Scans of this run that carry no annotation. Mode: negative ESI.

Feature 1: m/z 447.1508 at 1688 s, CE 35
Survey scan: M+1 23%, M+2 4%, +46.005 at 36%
- 233.0750; 2
- 293.1473; 45
- 353.2376; 5
- 359.1038; 9
- 429.1112; 100

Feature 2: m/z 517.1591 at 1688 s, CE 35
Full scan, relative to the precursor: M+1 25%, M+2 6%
- 305.1528; 3
- 307.1321; 3
- 323.1929; 19
- 419.2474; 3
- 437.2197; 3
- 457.3353; 2
- 481.2480; 8
- 499.2106; 100

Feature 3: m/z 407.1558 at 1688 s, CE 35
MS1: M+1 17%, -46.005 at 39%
- 245.1631; 4
- 293.1476; 3
- 329.0059; 2
- 330.8220; 3
- 345.3127; 3
- 361.2207; 100
- 363.2049; 3
- 389.2074; 14

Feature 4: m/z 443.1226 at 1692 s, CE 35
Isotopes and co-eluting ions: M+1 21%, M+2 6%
- 157.1535; 3
- 251.0598; 3
- 252.2180; 6
- 408.2196; 3
- 425.1713; 11
- 426.1608; 100

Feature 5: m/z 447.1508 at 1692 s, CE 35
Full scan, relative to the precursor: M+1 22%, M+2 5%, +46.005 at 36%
- 233.1213; 3
- 293.1761; 50
- 353.1710; 4
- 359.1749; 17
- 428.4176; 12
- 429.1403; 100

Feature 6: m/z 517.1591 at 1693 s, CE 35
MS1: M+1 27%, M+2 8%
- 305.1863; 3
- 307.1991; 3
- 323.2318; 18
- 419.1599; 4
- 437.2379; 3
- 457.0886; 3
- 481.2126; 12
- 499.2151; 100

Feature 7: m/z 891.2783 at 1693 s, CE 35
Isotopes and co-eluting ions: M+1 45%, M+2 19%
- 329.4078; 33
- 443.2847; 82
- 444.3380; 62
- 517.3316; 28
- 527.4633; 51
- 567.1844; 24
- 772.4590; 34
- 801.4739; 22
- 868.6302; 62
- 873.3301; 100

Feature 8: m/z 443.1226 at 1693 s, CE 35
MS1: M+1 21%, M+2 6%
- 156.9367; 3
- 175.0985; 3
- 251.0972; 4
- 252.0952; 5
- 253.1110; 2
- 408.1283; 4
- 426.2074; 100
- 427.1904; 30

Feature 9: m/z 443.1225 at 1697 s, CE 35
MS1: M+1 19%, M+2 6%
- 157.0078; 3
- 175.0690; 3
- 251.0953; 6
- 252.0854; 5
- 408.2084; 2
- 425.1765; 22
- 426.1788; 100

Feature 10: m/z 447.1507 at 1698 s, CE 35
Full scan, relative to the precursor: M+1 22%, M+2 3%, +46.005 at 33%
- 233.1089; 3
- 293.0588; 44
- 353.2041; 4
- 359.1959; 12
- 429.0990; 100

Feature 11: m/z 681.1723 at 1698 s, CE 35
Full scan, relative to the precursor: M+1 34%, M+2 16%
- 414.0278; 22
- 433.0274; 13
- 443.1313; 86
- 461.3561; 30
- 533.2687; 14
- 551.3743; 15
- 601.4866; 26
- 637.2859; 18
- 662.2601; 18
- 663.1665; 100

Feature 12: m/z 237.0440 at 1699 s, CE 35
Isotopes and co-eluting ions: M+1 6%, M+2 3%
- 74.9928; 3
- 136.8788; 100
- 175.0489; 3
- 219.1346; 5
- 221.0633; 4

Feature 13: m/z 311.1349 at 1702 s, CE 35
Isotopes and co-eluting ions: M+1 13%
- 147.0827; 11
- 219.1545; 12
- 221.0558; 2
- 245.2184; 3
- 247.2256; 5
- 265.1529; 100
- 267.1415; 2
- 293.0906; 4

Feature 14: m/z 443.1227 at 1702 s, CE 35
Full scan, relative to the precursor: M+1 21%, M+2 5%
- 156.9876; 4
- 175.1084; 3
- 251.1961; 8
- 252.0617; 7
- 364.2026; 3
- 384.1740; 2
- 408.2223; 3
- 425.2871; 48
- 426.1866; 100

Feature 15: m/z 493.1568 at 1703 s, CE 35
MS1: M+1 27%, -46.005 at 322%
- 179.0916; 14
- 257.2054; 25
- 271.3318; 15
- 275.2376; 25
- 285.1680; 14
- 291.1971; 18
- 377.1168; 11
- 447.1178; 13
- 457.3130; 12
- 475.3288; 100

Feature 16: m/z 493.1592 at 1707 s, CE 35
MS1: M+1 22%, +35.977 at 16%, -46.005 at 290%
- 191.1188; 20
- 197.0523; 24
- 257.1029; 43
- 271.0860; 43
- 275.0436; 29
- 291.1283; 37
- 293.1233; 14
- 310.8026; 14
- 457.0893; 14
- 475.2826; 100

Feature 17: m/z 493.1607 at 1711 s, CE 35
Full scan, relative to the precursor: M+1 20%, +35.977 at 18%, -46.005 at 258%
- 148.9875; 11
- 197.2003; 14
- 257.1752; 35
- 271.1863; 33
- 275.1477; 30
- 291.2047; 29
- 292.9351; 21
- 343.1872; 11
- 367.3387; 13
- 475.2481; 100

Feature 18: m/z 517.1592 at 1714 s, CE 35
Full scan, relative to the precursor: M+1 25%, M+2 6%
- 305.2177; 3
- 307.1206; 2
- 323.0981; 21
- 419.2612; 4
- 437.2186; 4
- 457.2098; 4
- 463.1057; 2
- 471.1882; 3
- 481.1677; 7
- 499.1353; 100

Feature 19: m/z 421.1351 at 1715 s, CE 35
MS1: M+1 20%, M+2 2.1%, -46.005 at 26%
- 195.1428; 3
- 261.0559; 2
- 268.9733; 3
- 327.0696; 25
- 357.0161; 29
- 375.0452; 100
- 377.1380; 6
- 403.0947; 7

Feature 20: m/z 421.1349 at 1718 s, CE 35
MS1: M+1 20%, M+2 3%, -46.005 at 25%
- 195.1481; 7
- 300.9335; 2
- 327.0432; 12
- 333.2176; 4
- 356.8667; 41
- 361.2265; 6
- 374.3033; 3
- 375.0044; 100
- 377.2837; 5
- 403.2814; 8

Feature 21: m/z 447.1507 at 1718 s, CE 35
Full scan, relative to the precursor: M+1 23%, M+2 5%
- 190.9604; 2
- 232.9853; 2
- 293.1199; 46
- 353.2159; 4
- 429.1574; 100

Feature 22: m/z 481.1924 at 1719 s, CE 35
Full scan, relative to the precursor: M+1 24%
- 178.8618; 20
- 361.1735; 29
- 363.1395; 30
- 369.1264; 15
- 371.0657; 14
- 397.1336; 50
- 415.1661; 68
- 429.1565; 22
- 445.0390; 20
- 463.1468; 100

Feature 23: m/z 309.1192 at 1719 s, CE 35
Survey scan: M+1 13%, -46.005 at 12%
- 101.0128; 3
- 118.9727; 4
- 161.0282; 2
- 178.9622; 3
- 257.1405; 7
- 263.1035; 100
- 265.0958; 5
- 275.2055; 8
- 281.0862; 2
- 291.0005; 8

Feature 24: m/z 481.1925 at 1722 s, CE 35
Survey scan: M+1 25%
- 179.0485; 44
- 353.2059; 32
- 361.1588; 14
- 362.9966; 23
- 365.1066; 32
- 371.2411; 19
- 397.1412; 41
- 415.2044; 30
- 419.1761; 17
- 463.1126; 100

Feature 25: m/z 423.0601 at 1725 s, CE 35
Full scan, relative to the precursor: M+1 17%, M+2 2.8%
- 119.0840; 3
- 163.0560; 2
- 181.1264; 6
- 199.0464; 94
- 215.0368; 32
- 242.9508; 13
- 261.0121; 100
- 343.2546; 14
- 379.2224; 3

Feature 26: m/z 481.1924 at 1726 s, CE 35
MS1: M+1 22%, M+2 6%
- 179.0492; 21
- 353.1257; 24
- 361.2322; 61
- 362.9944; 21
- 379.1126; 21
- 397.2326; 62
- 414.9850; 28
- 433.0524; 15
- 445.0818; 45
- 463.1640; 100

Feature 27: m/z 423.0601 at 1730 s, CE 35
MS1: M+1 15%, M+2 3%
- 119.0250; 3
- 163.0443; 3
- 181.1381; 5
- 199.0182; 96
- 215.0964; 36
- 242.9440; 16
- 260.9715; 100
- 343.2012; 13
- 379.1059; 3

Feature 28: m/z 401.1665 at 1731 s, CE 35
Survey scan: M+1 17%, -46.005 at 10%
- 181.0961; 6
- 209.0856; 3
- 249.1041; 7
- 261.1898; 2
- 265.1228; 5
- 279.1996; 6
- 355.1655; 100
- 357.2353; 2
- 383.1536; 2

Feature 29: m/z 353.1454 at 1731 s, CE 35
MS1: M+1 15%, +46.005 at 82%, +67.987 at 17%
- 161.0665; 9
- 221.1700; 100
- 233.0100; 3
- 335.2021; 2

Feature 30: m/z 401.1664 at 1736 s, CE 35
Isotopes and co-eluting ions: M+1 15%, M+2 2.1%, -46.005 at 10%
- 165.9646; 5
- 180.9284; 12
- 209.1335; 15
- 237.1347; 5
- 249.0784; 13
- 265.1433; 13
- 279.1569; 13
- 355.2528; 100
- 357.2657; 7
- 383.0598; 4

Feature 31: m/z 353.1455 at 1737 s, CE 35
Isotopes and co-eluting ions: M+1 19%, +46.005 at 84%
- 113.0275; 2
- 161.0251; 11
- 221.1571; 100
- 233.0475; 3
- 335.1698; 2

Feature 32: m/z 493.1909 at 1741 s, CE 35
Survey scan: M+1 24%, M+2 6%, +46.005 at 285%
- 148.9033; 13
- 197.0650; 16
- 271.0567; 60
- 275.0856; 24
- 291.1054; 50
- 293.0449; 13
- 377.2241; 12
- 396.9848; 12
- 446.9814; 15
- 475.2364; 100

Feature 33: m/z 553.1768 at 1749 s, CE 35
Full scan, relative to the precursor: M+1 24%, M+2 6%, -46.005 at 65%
- 363.1945; 2
- 423.3193; 5
- 455.2924; 9
- 467.2720; 3
- 507.1990; 61
- 509.2271; 100
- 517.1620; 6
- 522.1763; 3
- 534.2568; 3
- 535.3052; 12

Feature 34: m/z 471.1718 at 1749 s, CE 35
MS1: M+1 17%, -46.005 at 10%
- 343.2739; 8
- 353.2385; 100
- 425.3825; 2
- 427.2684; 8
- 453.1352; 2
- 456.2402; 2

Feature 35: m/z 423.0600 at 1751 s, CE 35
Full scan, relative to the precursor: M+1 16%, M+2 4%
- 119.0520; 2
- 163.1240; 2
- 181.1184; 5
- 199.0775; 83
- 215.0238; 27
- 242.9367; 15
- 261.1034; 100
- 343.1611; 11
- 379.1365; 4
- 405.2144; 3

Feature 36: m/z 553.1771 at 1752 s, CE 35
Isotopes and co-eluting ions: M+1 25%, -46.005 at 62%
- 341.3318; 5
- 372.3315; 5
- 377.1773; 8
- 419.2151; 5
- 454.9452; 8
- 466.2947; 8
- 468.7548; 3
- 507.1163; 100
- 509.2009; 88
- 535.2637; 31

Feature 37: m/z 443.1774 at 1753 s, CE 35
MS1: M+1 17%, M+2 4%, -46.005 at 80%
- 251.2112; 3
- 322.9983; 3
- 329.3838; 4
- 341.1231; 3
- 381.1044; 3
- 397.2172; 100
- 399.0074; 6
- 425.1764; 44

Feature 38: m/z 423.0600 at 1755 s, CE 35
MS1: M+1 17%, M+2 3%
- 119.0639; 2
- 181.0867; 6
- 198.9761; 90
- 215.0721; 31
- 242.9648; 14
- 261.0443; 100
- 343.2097; 13
- 379.2049; 3

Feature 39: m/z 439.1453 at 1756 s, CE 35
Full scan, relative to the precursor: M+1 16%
- 156.9723; 25
- 160.9641; 28
- 174.9828; 43
- 263.1596; 50
- 351.1953; 34
- 377.1751; 11
- 379.2485; 89
- 393.3006; 11
- 403.0742; 10
- 421.1722; 100

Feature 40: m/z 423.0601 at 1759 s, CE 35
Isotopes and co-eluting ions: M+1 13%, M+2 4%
- 119.0131; 2
- 181.1357; 5
- 199.0772; 83
- 215.0863; 30
- 242.8721; 13
- 261.0152; 100
- 303.0822; 3
- 343.2397; 12
- 379.1481; 4
- 405.0948; 2

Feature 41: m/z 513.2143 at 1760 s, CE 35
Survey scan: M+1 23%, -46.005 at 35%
- 189.1279; 3
- 341.1953; 10
- 351.1636; 10
- 395.2790; 7
- 467.2419; 100
- 495.1849; 3

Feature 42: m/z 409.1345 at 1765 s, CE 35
- 157.0281; 4
- 160.9979; 6
- 174.9903; 7
- 178.9608; 3
- 233.0986; 14
- 347.1961; 7
- 349.1119; 13
- 363.0648; 100
- 373.0879; 3
- 391.2531; 22

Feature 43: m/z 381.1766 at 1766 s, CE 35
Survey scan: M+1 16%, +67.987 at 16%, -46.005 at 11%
- 147.0165; 3
- 201.0521; 4
- 218.9339; 3
- 240.9937; 11
- 290.9254; 3
- 309.1377; 5
- 335.1453; 100
- 363.1436; 18

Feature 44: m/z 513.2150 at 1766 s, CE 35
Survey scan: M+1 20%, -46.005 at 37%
- 188.9697; 3
- 341.0864; 11
- 351.1331; 10
- 395.2054; 6
- 467.2481; 100
- 495.1324; 2

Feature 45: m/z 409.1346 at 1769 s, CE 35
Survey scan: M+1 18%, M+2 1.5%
- 156.9489; 4
- 161.0546; 5
- 175.0146; 12
- 179.0600; 3
- 233.1369; 15
- 291.2608; 3
- 347.1462; 8
- 349.1691; 15
- 363.1860; 100
- 391.1833; 31

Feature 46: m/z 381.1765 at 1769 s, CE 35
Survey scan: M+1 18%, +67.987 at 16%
- 147.1327; 18
- 161.0835; 3
- 201.1378; 3
- 241.0734; 16
- 291.1938; 9
- 308.6931; 5
- 309.3128; 28
- 335.2435; 100
- 362.7065; 11
- 363.3497; 46

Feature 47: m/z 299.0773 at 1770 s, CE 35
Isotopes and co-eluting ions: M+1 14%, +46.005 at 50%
- 92.8644; 5
- 136.9635; 100
- 237.0475; 4
- 253.0760; 5
- 255.1414; 9
- 281.1296; 7
- 284.0800; 60

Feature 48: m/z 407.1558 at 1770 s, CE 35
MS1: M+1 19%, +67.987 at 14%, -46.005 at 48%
- 184.9537; 4
- 231.0921; 4
- 244.0767; 7
- 244.9055; 5
- 319.0189; 9
- 322.9351; 4
- 343.1937; 15
- 361.0844; 100
- 363.1989; 4
- 389.1912; 11

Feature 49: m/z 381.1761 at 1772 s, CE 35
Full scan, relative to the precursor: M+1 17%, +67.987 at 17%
- 146.9931; 55
- 161.0235; 3
- 219.1546; 5
- 241.0243; 18
- 263.1100; 4
- 291.1444; 8
- 309.1762; 65
- 335.2667; 78
- 362.6813; 10
- 363.2862; 100

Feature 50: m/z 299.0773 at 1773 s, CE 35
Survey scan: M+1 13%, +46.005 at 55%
- 92.9498; 4
- 137.0772; 100
- 253.1109; 4
- 255.0723; 11
- 281.1098; 7
- 284.2000; 50

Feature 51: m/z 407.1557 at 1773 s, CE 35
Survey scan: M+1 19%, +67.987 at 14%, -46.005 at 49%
- 194.8396; 4
- 227.0749; 9
- 309.3834; 6
- 319.1918; 6
- 323.3522; 7
- 343.1970; 9
- 361.1667; 100
- 363.2515; 10
- 374.1516; 4
- 389.1450; 24

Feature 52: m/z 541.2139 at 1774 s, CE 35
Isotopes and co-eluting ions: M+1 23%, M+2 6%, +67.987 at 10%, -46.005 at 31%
- 335.0797; 3
- 421.2256; 6
- 481.4313; 2
- 495.2673; 100
- 497.1799; 5
- 505.1707; 3
- 523.2914; 12

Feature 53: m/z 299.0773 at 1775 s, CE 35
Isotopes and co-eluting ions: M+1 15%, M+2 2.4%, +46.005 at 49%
- 93.0348; 2
- 136.9484; 100
- 252.9613; 3
- 255.1247; 7
- 281.1835; 2
- 284.1576; 29

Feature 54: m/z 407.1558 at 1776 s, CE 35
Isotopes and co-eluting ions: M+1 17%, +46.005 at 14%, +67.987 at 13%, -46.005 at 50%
- 208.9330; 4
- 269.0356; 5
- 319.3120; 16
- 327.0415; 8
- 335.1321; 5
- 347.1936; 4
- 359.0841; 4
- 361.2265; 100
- 363.0654; 24
- 389.3434; 5

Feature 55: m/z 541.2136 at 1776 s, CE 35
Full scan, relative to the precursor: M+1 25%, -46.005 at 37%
- 335.2523; 3
- 421.2361; 4
- 455.1227; 2
- 457.3803; 2
- 495.2553; 100
- 497.1177; 2
- 507.3373; 2
- 509.0045; 4
- 515.1357; 2
- 523.2619; 19

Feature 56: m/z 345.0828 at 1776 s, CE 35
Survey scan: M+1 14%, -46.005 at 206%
- 137.0465; 3
- 183.1157; 11
- 299.1716; 100

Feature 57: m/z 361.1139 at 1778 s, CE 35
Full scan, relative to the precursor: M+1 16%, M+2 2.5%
- 152.9760; 6
- 161.1342; 10
- 169.1169; 14
- 179.1120; 5
- 181.0824; 14
- 199.0886; 6
- 253.1633; 30
- 271.2157; 9
- 314.8018; 6
- 343.2241; 100

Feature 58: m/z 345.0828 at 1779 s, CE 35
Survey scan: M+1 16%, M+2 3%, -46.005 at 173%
- 137.0087; 3
- 183.1039; 14
- 299.0591; 100

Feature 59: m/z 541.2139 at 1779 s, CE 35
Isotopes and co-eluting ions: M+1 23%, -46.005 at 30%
- 337.1249; 2
- 379.2205; 2
- 481.2816; 3
- 495.2123; 100
- 522.7133; 2
- 523.4175; 14
- 532.2371; 2

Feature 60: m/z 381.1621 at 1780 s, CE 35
- 147.0897; 59
- 201.2068; 3
- 219.1178; 6
- 241.0700; 7
- 263.0156; 3
- 291.2365; 12
- 309.1808; 67
- 335.2904; 12
- 363.1325; 100

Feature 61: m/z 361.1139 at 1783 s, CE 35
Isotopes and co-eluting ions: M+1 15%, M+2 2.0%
- 142.9863; 7
- 153.0776; 11
- 161.0405; 16
- 169.0571; 12
- 179.0568; 7
- 181.0554; 14
- 198.9528; 7
- 253.0870; 23
- 315.0188; 16
- 343.1000; 100

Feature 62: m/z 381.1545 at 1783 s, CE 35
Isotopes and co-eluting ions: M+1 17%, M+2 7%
- 147.0946; 53
- 201.2357; 3
- 219.1707; 5
- 241.0765; 6
- 263.1442; 3
- 291.1149; 15
- 308.2179; 3
- 309.2131; 69
- 335.2826; 7
- 363.1593; 100

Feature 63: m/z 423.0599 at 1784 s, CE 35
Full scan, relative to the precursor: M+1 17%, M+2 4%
- 118.9850; 3
- 181.1159; 6
- 199.0695; 92
- 215.0813; 37
- 242.9739; 17
- 261.0394; 100
- 303.0502; 3
- 343.0860; 15
- 379.2493; 3
- 405.2053; 4

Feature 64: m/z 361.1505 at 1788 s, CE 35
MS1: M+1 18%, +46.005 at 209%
- 143.0561; 5
- 160.9438; 11
- 169.0835; 14
- 178.9965; 7
- 181.1288; 11
- 199.0075; 8
- 253.0495; 24
- 271.1537; 5
- 314.8595; 6
- 343.2479; 100

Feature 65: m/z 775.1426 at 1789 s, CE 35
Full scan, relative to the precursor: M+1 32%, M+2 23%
- 611.2722; 20
- 645.1917; 29
- 697.2108; 11
- 709.0552; 17
- 722.5433; 21
- 723.2877; 36
- 740.1737; 17
- 741.2192; 72
- 756.4012; 45
- 757.1719; 100

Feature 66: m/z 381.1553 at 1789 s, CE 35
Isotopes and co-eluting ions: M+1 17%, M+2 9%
- 147.1846; 46
- 201.0857; 4
- 219.1844; 5
- 241.0546; 5
- 263.0183; 2
- 291.1636; 14
- 309.2296; 75
- 335.1900; 4
- 363.1543; 100

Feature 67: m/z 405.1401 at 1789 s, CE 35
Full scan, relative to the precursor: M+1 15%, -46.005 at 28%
- 178.9090; 7
- 183.1465; 14
- 221.1388; 7
- 241.2073; 5
- 243.1189; 34
- 345.3176; 34
- 359.1505; 100
- 360.9159; 10
- 362.9998; 6
- 387.0942; 17

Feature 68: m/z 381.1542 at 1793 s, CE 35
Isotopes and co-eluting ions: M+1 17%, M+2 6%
- 147.0064; 53
- 201.1097; 3
- 219.2084; 4
- 263.2225; 3
- 291.1699; 12
- 308.3358; 3
- 309.1891; 64
- 335.2100; 10
- 362.1244; 3
- 363.2485; 100

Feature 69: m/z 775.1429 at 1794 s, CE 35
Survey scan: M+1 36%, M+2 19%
- 611.2562; 11
- 645.1497; 29
- 691.2281; 10
- 709.2802; 11
- 722.3683; 11
- 723.1780; 40
- 740.1333; 14
- 741.1647; 68
- 756.1146; 22
- 757.1880; 100

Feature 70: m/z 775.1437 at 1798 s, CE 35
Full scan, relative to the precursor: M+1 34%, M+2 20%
- 611.2391; 13
- 645.1899; 32
- 691.2689; 11
- 697.3290; 12
- 709.1136; 12
- 723.1129; 40
- 740.3381; 12
- 741.2547; 63
- 756.0464; 23
- 757.1729; 100

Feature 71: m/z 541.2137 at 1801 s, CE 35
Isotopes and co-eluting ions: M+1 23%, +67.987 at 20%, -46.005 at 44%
- 361.2898; 5
- 379.2430; 22
- 437.1736; 4
- 451.2349; 4
- 457.1266; 9
- 475.0483; 8
- 480.4914; 4
- 495.3414; 100
- 497.5480; 7
- 523.1777; 38

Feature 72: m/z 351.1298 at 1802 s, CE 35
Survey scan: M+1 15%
- 127.0533; 13
- 171.0818; 33
- 189.0795; 100
- 231.1391; 11
- 261.0955; 35
- 291.0694; 71
- 333.1107; 4

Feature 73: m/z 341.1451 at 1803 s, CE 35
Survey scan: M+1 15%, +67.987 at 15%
- 106.9669; 3
- 134.9854; 50
- 160.9795; 3
- 178.1577; 3
- 179.0725; 43
- 295.1913; 100
- 297.1420; 3
- 323.0975; 6

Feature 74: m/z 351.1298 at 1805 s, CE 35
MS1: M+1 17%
- 127.1048; 10
- 171.0973; 20
- 189.0743; 100
- 231.0898; 12
- 261.0258; 33
- 291.0766; 81
- 321.1096; 2
- 333.1315; 3

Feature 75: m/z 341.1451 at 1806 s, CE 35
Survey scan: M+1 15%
- 135.0156; 23
- 178.9980; 32
- 295.2078; 100
- 322.1981; 2
- 323.1609; 6

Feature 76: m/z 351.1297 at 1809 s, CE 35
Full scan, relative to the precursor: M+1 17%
- 127.0692; 9
- 129.1007; 2
- 171.0685; 20
- 189.0498; 100
- 231.1963; 9
- 261.1142; 31
- 291.1297; 77
- 332.9856; 2

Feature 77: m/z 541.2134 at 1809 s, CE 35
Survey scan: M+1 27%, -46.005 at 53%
- 361.1988; 5
- 365.2684; 5
- 379.2191; 20
- 453.1375; 4
- 455.0543; 5
- 481.2879; 4
- 487.2280; 7
- 495.2426; 100
- 507.3032; 4
- 523.2435; 26

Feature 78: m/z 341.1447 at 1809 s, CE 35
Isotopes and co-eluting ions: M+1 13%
- 135.0384; 12
- 161.0212; 3
- 179.1288; 32
- 295.2433; 100
- 323.0464; 5

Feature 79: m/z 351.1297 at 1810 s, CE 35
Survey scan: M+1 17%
- 161.0155; 10
- 189.0905; 2
- 221.0231; 100
- 293.0919; 3

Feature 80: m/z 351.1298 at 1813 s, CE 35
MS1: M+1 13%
- 160.9325; 8
- 189.1250; 3
- 221.1606; 100
- 233.0660; 2
- 293.1404; 2

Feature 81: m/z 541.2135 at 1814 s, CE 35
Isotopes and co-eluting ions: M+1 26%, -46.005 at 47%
- 353.2344; 9
- 361.2764; 8
- 365.1461; 10
- 379.2767; 42
- 453.2527; 8
- 463.0373; 9
- 495.1652; 100
- 497.0678; 13
- 505.2654; 8
- 523.2119; 36

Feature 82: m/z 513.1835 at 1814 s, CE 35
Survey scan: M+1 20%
- 189.0626; 21
- 231.0519; 4
- 261.1340; 6
- 291.2022; 30
- 341.1447; 4
- 351.1456; 100
- 467.3632; 2

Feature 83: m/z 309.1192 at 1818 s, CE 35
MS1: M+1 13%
- 100.9174; 7
- 112.9519; 6
- 118.9391; 5
- 129.0003; 3
- 143.1056; 3
- 146.9646; 100
- 189.1080; 5
- 257.1566; 3
- 263.0050; 2
- 291.1208; 3

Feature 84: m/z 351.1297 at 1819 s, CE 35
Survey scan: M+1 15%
- 143.0263; 2
- 161.0703; 9
- 189.1035; 3
- 191.0043; 3
- 221.0919; 100
- 233.1212; 2
- 293.2445; 3
- 335.1721; 3

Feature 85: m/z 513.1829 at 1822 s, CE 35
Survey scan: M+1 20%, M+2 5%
- 189.0955; 22
- 231.1108; 3
- 261.2142; 6
- 291.2036; 28
- 341.1906; 3
- 351.1783; 100
- 467.3571; 2

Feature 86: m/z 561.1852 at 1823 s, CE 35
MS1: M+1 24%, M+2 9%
- 349.1829; 2
- 351.1495; 3
- 367.1932; 11
- 463.1807; 4
- 507.1669; 10
- 525.2232; 18
- 543.2078; 100

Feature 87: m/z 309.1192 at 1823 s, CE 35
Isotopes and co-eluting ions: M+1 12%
- 100.9748; 8
- 113.0127; 6
- 118.9016; 7
- 129.0809; 2
- 143.0847; 4
- 147.0916; 100
- 178.9484; 3
- 189.1027; 5
- 291.1162; 3

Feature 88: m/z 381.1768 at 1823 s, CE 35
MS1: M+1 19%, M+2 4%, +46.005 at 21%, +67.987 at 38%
- 241.0905; 3
- 249.0246; 6
- 291.1758; 6
- 335.2810; 100
- 337.1825; 3
- 345.2330; 7
- 363.1432; 20
- 365.1534; 4

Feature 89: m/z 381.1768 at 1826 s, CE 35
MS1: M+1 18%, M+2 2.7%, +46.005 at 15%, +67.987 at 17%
- 113.0385; 3
- 249.1113; 10
- 251.0331; 3
- 261.2542; 3
- 291.2742; 3
- 335.2787; 100
- 345.2494; 6
- 347.1034; 2
- 363.2651; 20
- 365.2984; 7

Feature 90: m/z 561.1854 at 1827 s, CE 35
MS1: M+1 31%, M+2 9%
- 349.2310; 2
- 351.1918; 2
- 367.2407; 12
- 463.1819; 4
- 507.1329; 6
- 525.1779; 21
- 543.2036; 100

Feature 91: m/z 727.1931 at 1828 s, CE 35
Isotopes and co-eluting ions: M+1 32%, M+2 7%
- 303.0293; 3
- 321.0837; 7
- 387.1055; 7
- 404.9451; 5
- 563.2019; 2
- 623.2327; 10
- 709.0771; 100

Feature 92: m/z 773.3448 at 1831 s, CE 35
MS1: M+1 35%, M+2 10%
- 309.2905; 100
- 341.1370; 39
- 373.2222; 18
- 407.9455; 22
- 409.0264; 39
- 427.2333; 20
- 431.2889; 20
- 456.2147; 18
- 645.0893; 17
- 729.2676; 65

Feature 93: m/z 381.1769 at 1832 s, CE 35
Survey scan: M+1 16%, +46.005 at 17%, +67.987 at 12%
- 125.0951; 3
- 141.0906; 3
- 193.1994; 4
- 219.1807; 7
- 233.0890; 3
- 249.1032; 22
- 291.1928; 5
- 335.2565; 100
- 345.0599; 12
- 363.2014; 44

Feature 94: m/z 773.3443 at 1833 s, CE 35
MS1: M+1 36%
- 309.2714; 100
- 341.1672; 76
- 408.1059; 20
- 409.0359; 19
- 431.3810; 37
- 682.6343; 17
- 683.3157; 44
- 729.0995; 53
- 755.0638; 90
- 755.9239; 22

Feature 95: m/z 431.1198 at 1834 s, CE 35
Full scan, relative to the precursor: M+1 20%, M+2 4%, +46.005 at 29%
- 136.9700; 100
- 178.9633; 9
- 190.9556; 4
- 281.1299; 3
- 293.1130; 8
- 299.1484; 22
- 310.9929; 6
- 385.0805; 11
- 387.2092; 3

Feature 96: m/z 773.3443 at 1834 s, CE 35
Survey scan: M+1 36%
- 609.7094; 28
- 644.0902; 38
- 645.3636; 18
- 652.7082; 17
- 722.0731; 21
- 738.2698; 21
- 740.1163; 39
- 741.1230; 48
- 756.2352; 100
- 757.0701; 14

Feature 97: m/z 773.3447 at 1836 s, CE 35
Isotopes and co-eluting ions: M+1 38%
- 309.2277; 73
- 341.2279; 100
- 408.0316; 32
- 431.4345; 23
- 453.3472; 20
- 590.3980; 21
- 593.3139; 25
- 729.0170; 42
- 740.0854; 42
- 755.1694; 45

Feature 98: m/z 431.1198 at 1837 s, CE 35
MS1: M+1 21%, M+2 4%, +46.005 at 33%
- 136.9404; 100
- 179.0574; 10
- 191.0583; 3
- 281.1131; 4
- 293.2014; 6
- 299.0291; 22
- 311.0690; 5
- 385.2200; 4
- 387.2191; 2

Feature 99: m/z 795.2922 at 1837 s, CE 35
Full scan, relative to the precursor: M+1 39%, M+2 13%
- 363.2726; 5
- 431.2672; 100
- 485.0079; 8
- 486.0673; 4
- 489.0924; 2
- 544.1638; 7
- 764.6003; 3
- 776.4433; 6
- 777.0703; 2

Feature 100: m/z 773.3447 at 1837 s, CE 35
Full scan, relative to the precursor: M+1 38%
- 463.9756; 13
- 578.2275; 10
- 644.0939; 21
- 645.3034; 17
- 652.2672; 8
- 658.2692; 11
- 708.4944; 10
- 722.2085; 28
- 740.3525; 21
- 756.2681; 100

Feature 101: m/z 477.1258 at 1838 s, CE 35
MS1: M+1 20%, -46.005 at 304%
- 257.2259; 71
- 275.0566; 31
- 309.2082; 66
- 313.3448; 29
- 315.2856; 60
- 345.1351; 37
- 387.2130; 50
- 405.3813; 34
- 431.0280; 85
- 459.1617; 100

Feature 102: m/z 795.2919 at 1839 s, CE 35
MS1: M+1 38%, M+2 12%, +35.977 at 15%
- 341.0543; 2
- 363.1061; 6
- 431.1833; 100
- 484.9387; 18
- 486.2425; 3
- 765.4381; 10

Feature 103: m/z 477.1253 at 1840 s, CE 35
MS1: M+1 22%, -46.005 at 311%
- 215.0393; 13
- 227.1936; 33
- 257.1891; 21
- 275.2052; 11
- 297.0357; 15
- 315.2230; 24
- 345.1348; 14
- 431.1154; 50
- 441.2201; 64
- 459.2723; 100

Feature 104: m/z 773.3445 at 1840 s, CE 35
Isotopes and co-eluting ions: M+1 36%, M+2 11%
- 341.0465; 23
- 610.1183; 33
- 644.1471; 20
- 708.2773; 13
- 722.2448; 20
- 739.5503; 11
- 740.1860; 23
- 754.2884; 12
- 756.2450; 100
- 757.0430; 14

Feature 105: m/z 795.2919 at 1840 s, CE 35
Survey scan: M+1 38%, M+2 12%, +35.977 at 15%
- 377.3677; 30
- 384.0168; 26
- 389.0078; 42
- 432.2988; 100
- 433.8304; 26
- 487.0308; 43
- 542.2101; 53
- 674.2508; 53
- 766.3898; 30
- 778.4444; 27

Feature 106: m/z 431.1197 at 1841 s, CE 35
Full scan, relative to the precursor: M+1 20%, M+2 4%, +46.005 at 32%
- 136.9551; 100
- 138.0179; 25
- 178.9642; 10
- 180.1284; 3
- 191.0927; 4
- 293.0378; 6
- 299.0659; 19
- 300.0465; 9
- 311.1578; 6
- 312.1617; 4

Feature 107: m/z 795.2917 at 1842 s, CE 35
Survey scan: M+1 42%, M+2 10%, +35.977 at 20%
- 363.3463; 3
- 431.2667; 100
- 484.2042; 3
- 485.1562; 12
- 486.1529; 5
- 544.1792; 4
- 570.9338; 4
- 603.0314; 3
- 704.4302; 4
- 751.1315; 4

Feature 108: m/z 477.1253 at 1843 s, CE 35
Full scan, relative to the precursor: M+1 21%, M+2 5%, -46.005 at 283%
- 257.1121; 52
- 275.0933; 46
- 297.0773; 18
- 315.2405; 19
- 387.0732; 52
- 417.0333; 39
- 431.0705; 80
- 433.3343; 46
- 441.2469; 100
- 459.1914; 61

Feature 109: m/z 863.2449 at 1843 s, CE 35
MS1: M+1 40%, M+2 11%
- 431.1627; 100

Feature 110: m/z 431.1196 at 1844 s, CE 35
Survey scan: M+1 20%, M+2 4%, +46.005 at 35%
- 137.0126; 100
- 138.0260; 8
- 178.9610; 9
- 191.0752; 3
- 281.1216; 2
- 293.1699; 8
- 299.0536; 24
- 300.1245; 4
- 311.1039; 5

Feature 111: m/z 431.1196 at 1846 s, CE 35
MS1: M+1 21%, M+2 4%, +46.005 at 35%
- 136.9422; 100
- 138.0046; 6
- 178.9899; 10
- 191.0199; 3
- 269.2513; 2
- 281.0266; 3
- 293.1914; 7
- 299.0442; 24
- 311.0419; 5
- 387.2472; 3

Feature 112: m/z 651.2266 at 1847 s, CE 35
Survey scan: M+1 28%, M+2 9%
- 219.1081; 17
- 431.1912; 100

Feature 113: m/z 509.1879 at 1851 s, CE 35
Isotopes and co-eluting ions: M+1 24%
- 191.0865; 2
- 221.0469; 4
- 293.0396; 8
- 310.9616; 100
- 347.1136; 4
- 462.0529; 3
- 462.6962; 6
- 463.3406; 12
- 491.4680; 6

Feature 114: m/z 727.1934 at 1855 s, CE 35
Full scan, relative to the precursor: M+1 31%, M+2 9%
- 303.0422; 5
- 321.1228; 6
- 387.0967; 8
- 405.1786; 5
- 623.1102; 13
- 685.2354; 2
- 709.2159; 100

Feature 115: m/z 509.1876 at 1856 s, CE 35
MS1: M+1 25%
- 160.9684; 6
- 220.8209; 10
- 275.3116; 3
- 293.1292; 16
- 311.1033; 100
- 347.2596; 5
- 377.2202; 4
- 421.2029; 3
- 463.2397; 27
- 465.1720; 7

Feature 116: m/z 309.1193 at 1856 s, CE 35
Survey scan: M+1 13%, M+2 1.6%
- 100.9328; 50
- 112.9879; 59
- 118.9843; 100
- 130.8844; 23
- 143.0065; 58
- 147.0469; 29
- 148.8489; 14
- 161.0003; 22
- 179.1039; 21
- 257.1188; 15

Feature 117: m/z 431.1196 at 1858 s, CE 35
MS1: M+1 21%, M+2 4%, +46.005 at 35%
- 136.8880; 100
- 178.9986; 10
- 191.0320; 3
- 281.1190; 3
- 293.1750; 8
- 299.1371; 25
- 311.1049; 5
- 387.1090; 3

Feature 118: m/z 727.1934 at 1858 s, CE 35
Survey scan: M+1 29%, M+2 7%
- 303.0103; 4
- 321.1173; 7
- 387.1026; 7
- 405.0017; 7
- 623.2357; 12
- 685.1391; 2
- 709.1080; 100

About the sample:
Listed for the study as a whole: Petroselinum crispum, blank sample
Mass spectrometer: LTQ-FT (Thermo Fisher Scientific)
Sample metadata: treatment: greenhouse grown, 15N labeled; cultivar: Paramount; organism: Petroselinum crispum; tissue: shoot
Study: LC-MS analysis of parsley
Accession: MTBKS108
